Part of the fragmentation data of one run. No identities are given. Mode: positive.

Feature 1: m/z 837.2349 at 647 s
strong (>30%): 226.9503
medium (5-30%): 158.9619 227.9554 294.9355 362.9268 363.9285 430.9126 498.8978 566.8918 702.8646 837.2449
weak (<5%): 90.9752 255.2184 343.2386 362.8740 480.2919 554.8703 565.8525 567.8863 568.8854 626.1935 634.8620 703.8339 709.7451 770.1710 770.8516 820.7490 822.9059 827.0665 833.3708 833.5718 834.6885 834.8660 835.2224

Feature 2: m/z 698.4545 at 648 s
strong (>30%): 158.9638 226.9496 430.9094 698.4482
medium (5-30%): 159.9650 163.0002 311.3011 321.0063 359.2282 362.9250 408.7567 422.8856 427.1360 431.9264 498.8714 498.9070 566.8859 671.6320 681.1683 694.9539 695.1844 695.4797 695.7334 695.9890 696.1345 696.4707 696.8041
weak (<5%): 107.9701 117.0953 203.0004 227.9559 294.9449 487.3183 634.8625 635.1374 681.2307

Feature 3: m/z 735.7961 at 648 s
strong (>30%): 158.9662 226.9506 430.9099
medium (5-30%): 90.9730 117.0880 168.0786 180.0757 294.9346 298.9710 362.9263 363.9271 367.6964 409.9349 421.2339 422.2456 498.4330 498.8975 566.8815 660.4483 689.4363 690.4485 691.5977 702.7386 702.8518 702.9008 710.9893 721.4655 723.5180 724.4722 728.6401 733.4941 733.9914

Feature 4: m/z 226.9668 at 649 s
strong (>30%): 90.9761 158.9633
weak (<5%): 91.9797

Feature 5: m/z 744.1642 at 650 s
strong (>30%): 226.9521 362.9231 725.4905 725.8333 744.1632
medium (5-30%): 87.0477 90.9776 157.1247 158.9663 200.9512 218.9159 265.9691 268.9600 336.9261 430.9090 469.9287 472.8985 542.9150 608.8494 646.9378 651.4836 661.4632 710.2326 724.8106 725.1529 725.7904 726.1136 726.1774 729.6812 736.1443 741.9941 742.1268 742.3622 742.4218 742.4861

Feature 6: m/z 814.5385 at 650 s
strong (>30%): 150.1261 226.9517 814.5320
medium (5-30%): 151.1313 153.1457 158.9639 200.9495 243.9420 270.9735 284.1666 311.9233 315.8773 331.2007 362.9184 377.1199 430.8878 430.9141 474.9444 498.9025 576.9321 609.9088 639.9107 789.5521 792.0450 795.0209 795.5292 802.1503 805.1551 810.5683 810.7993 811.5315 811.7505 812.1446 812.5480 812.6296 812.8936

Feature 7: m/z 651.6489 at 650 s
strong (>30%): 337.1027
medium (5-30%): 90.9771 226.9508 243.9415 338.1113 362.9183 379.9160 430.9210 515.8777 648.1022 648.3972 648.4336 649.4420
weak (<5%): 85.9974 161.9945 167.0053 174.9490 176.9565 216.9662 244.9214 245.0822 298.9836 317.9240 335.1816 337.0028 340.1070 347.0027 431.2016 512.9781 560.9061 578.5471 588.2959 633.9174 648.3595 648.5746 648.7790

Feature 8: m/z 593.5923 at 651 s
strong (>30%): 226.9487 310.3102 311.3143 590.3956
medium (5-30%): 90.9772 164.9184 184.8908 195.0959 218.8950 224.9432 243.9367 254.9918 282.2799 283.2406 310.2483 312.3202 313.3259 320.9603 324.0135 327.3408 328.3435 337.1013 362.9196 441.2225 454.9643 456.9406 458.0443 460.8648 524.8292 585.0554 587.0682 590.0641 590.3279 590.5552 590.7347 591.3599

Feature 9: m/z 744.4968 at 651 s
strong (>30%): 226.9534 725.8430 744.4915
medium (5-30%): 150.1270 158.9605 200.9567 204.9933 226.9877 266.9688 270.9703 362.9275 365.2175 384.0229 404.9545 429.2888 430.9131 472.9064 474.9315 607.1282 708.2642 709.4933 724.7707 724.8226 725.1393 725.4955 726.1600 726.2413 733.5191 740.7288 740.8413 741.5005 741.7504 742.0087 742.4567 742.9926

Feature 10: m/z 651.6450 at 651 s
strong (>30%): 337.1039
medium (5-30%): 158.9612 177.0146 226.9507 311.9346 338.1052 430.9153 447.8910 628.4003 648.4543 649.1046 649.4183
weak (<5%): 76.9720 173.0852 242.9051 252.8741 292.9583 336.1317 337.0116 362.9270 377.2411 448.9235 449.8510 457.2982 512.9620 617.8940 629.7673 632.6512 633.4450 634.2037 636.0403 648.0989 648.3790 648.6376 648.7700 651.6535

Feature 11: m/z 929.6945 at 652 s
strong (>30%): 226.9523 615.5831 616.5803
medium (5-30%): 132.9852 158.9634 214.9865 230.9731 238.9526 243.9429 294.9412 312.8570 322.8846 337.1024 363.9217 401.9271 430.9175 469.8864 473.8909 496.2948 519.9098 528.9649 566.8993 577.1074 617.5821 618.5701 692.8281 725.8405 791.6667 817.8412 820.3418 880.2512 880.6000 899.3030 914.4040 926.5493 927.7764

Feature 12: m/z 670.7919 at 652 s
strong (>30%): 158.9641 226.9501 311.2915 667.4477
medium (5-30%): 90.9784 101.0711 176.0635 227.9487 276.1407 283.2628 284.2734 362.9299 394.4153 415.2849 430.8870 430.9220 432.9246 432.9789 437.1870 469.9308 627.0322 638.9000 646.4281 648.4683 648.7819 651.4270 651.6909 652.4599 652.6984 654.8828 667.1038 667.6572 667.7820 668.0939 668.6392

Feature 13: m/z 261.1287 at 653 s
strong (>30%): 261.1302
weak (<5%): 90.9583 135.0062 153.0643 163.1194 217.1608 219.7783 220.1758 246.1147

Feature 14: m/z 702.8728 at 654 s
strong (>30%): 226.9518 430.9134
medium (5-30%): 90.9747 158.9639 227.9507 294.9373 362.9285 498.8981 566.8859 669.9404 699.4396 699.4899 699.9539
weak (<5%): 159.9746 200.9499 227.2181 228.9607 244.9681 293.0296 298.9709 301.2160 362.8837 365.1341 401.8582 431.2884 431.9157 455.2230 456.8311 525.8541 634.8641 638.9466 662.0351 668.0320 686.9999 697.9544 699.2914

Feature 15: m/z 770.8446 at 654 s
strong (>30%): 158.9633 226.9501 362.9235 430.9095
medium (5-30%): 90.9766 294.9356 498.8928 566.8914 634.8912 744.8300 753.2718 768.8565
weak (<5%): 159.9682 197.9769 227.9507 335.1977 366.9597 432.9140 502.9406 567.8633 709.4782 726.1677 744.4524 744.4964 745.1605 745.5026 745.8539 746.8816 748.5194 755.7560 763.0005 767.2733 767.4996 767.6495 768.3342 768.6443

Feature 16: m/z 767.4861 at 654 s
strong (>30%): 226.9503
medium (5-30%): 90.9757 101.0703 102.0676 158.9626 362.9241 430.9073 498.8943 566.8851 634.8691 702.8659 744.1544 744.4971 744.8192 763.4979 764.1685 764.5192
weak (<5%): 227.9545 294.9381 396.9182 421.0591 493.1165 652.7958 660.7682 688.7076 726.1703 730.3668 738.5896 743.7880 745.1679 745.8436 753.6600 763.8010 763.9952 764.3151 765.4803

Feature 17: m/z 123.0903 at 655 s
strong (>30%): 123.0907
medium (5-30%): 83.0571

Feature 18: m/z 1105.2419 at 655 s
strong (>30%): 226.9502 362.9281 430.9111 498.8950 1105.2507
medium (5-30%): 158.9481 216.9181 227.9486 294.9405 326.8914 337.1039 357.1201 492.8992 566.8900 653.1503 692.8597 701.8125 702.8643 718.9920 770.8408 838.8362 897.3301 906.7209 906.8118 937.7822 946.5982 974.7508 974.7965 978.4645 1042.8171 1043.2017 1061.1565 1072.7864 1076.7968 1082.2250 1102.7853

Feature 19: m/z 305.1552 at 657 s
strong (>30%): 305.1567
medium (5-30%): 303.1346
weak (<5%): 91.0544 212.2365 234.9587 236.9940 238.9494 245.0449 254.1494 273.9766 292.9937

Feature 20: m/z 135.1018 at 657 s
strong (>30%): 121.0884 135.1033
medium (5-30%): 120.0783 123.9697
weak (<5%): 106.0613

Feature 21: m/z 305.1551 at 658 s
strong (>30%): 305.1557
weak (<5%): 82.9468 91.0546 152.9820 164.9731 175.0697 212.2358 213.2438 302.1163 303.1419 303.1767 303.2914

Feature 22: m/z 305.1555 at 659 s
strong (>30%): 305.1565
weak (<5%): 90.9810 91.0535 169.9949 208.1677 212.2328 215.0186 228.1369 267.1610 291.2938 303.1020 303.1560

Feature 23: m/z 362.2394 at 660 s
strong (>30%): 90.9768 158.9642 226.9514 362.2379
weak (<5%): 85.8827 90.9476 91.0232 123.0411 159.9603 184.9770 215.0478 227.9473 256.0631 268.3071 296.9957 360.3605

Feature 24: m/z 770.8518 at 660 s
strong (>30%): 158.9639 226.9510 362.9258 430.9131
medium (5-30%): 227.9536 265.9601 294.9333 498.8947 566.8865 634.8734 744.4972 744.8248 745.1744 767.7738
weak (<5%): 90.9750 210.7762 221.9660 243.1224 269.9552 362.8455 365.0391 374.7643 500.8975 567.8801 622.9554 675.0234 702.8824 734.1039 734.4963 738.5030 744.1663 751.1962 752.0657 755.3109 768.5236 770.8503

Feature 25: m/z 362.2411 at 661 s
strong (>30%): 226.9504 362.2399
medium (5-30%): 90.9755 158.9632
weak (<5%): 91.9810 119.0862 175.0408 227.9531 228.1489 268.2587 269.0236 319.1792 356.9664 358.9377 360.3625

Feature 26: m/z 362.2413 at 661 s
strong (>30%): 362.2425
medium (5-30%): 90.9771 158.9630 226.9497
weak (<5%): 91.9804 92.0578 131.0842 227.9579 246.1446 294.9460 296.9138 298.8996 309.9789 344.9633 348.7327 360.1380 360.2106 360.3440 360.3752

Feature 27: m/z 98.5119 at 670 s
strong (>30%): 87.0041 96.0104
medium (5-30%): 90.9471 97.0112
weak (<5%): 74.9365 74.9519 77.0019 86.0068 87.0459 88.0041 88.9556 96.9783

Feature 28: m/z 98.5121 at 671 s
strong (>30%): 87.0037 90.9480 96.0091
medium (5-30%): 77.9975 81.9667 86.0061 88.0034 90.0321 95.0116 97.0076
weak (<5%): 74.9525 89.9680

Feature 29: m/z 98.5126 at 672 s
strong (>30%): 87.0045 96.0097
medium (5-30%): 82.9968 86.0056 87.9993 88.9517 90.9446 97.0086
weak (<5%): 85.9389 86.9838 95.0109 95.9380

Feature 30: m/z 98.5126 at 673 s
strong (>30%): 87.0045 96.0094
medium (5-30%): 86.0034 88.9348 89.9660 90.9484 95.0148 97.0084
weak (<5%): 78.0001 90.9759 92.9483

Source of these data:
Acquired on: maXis
Run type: blank
Project: Danone fermentation study
Tags: fecal, fermentation, fermented foods
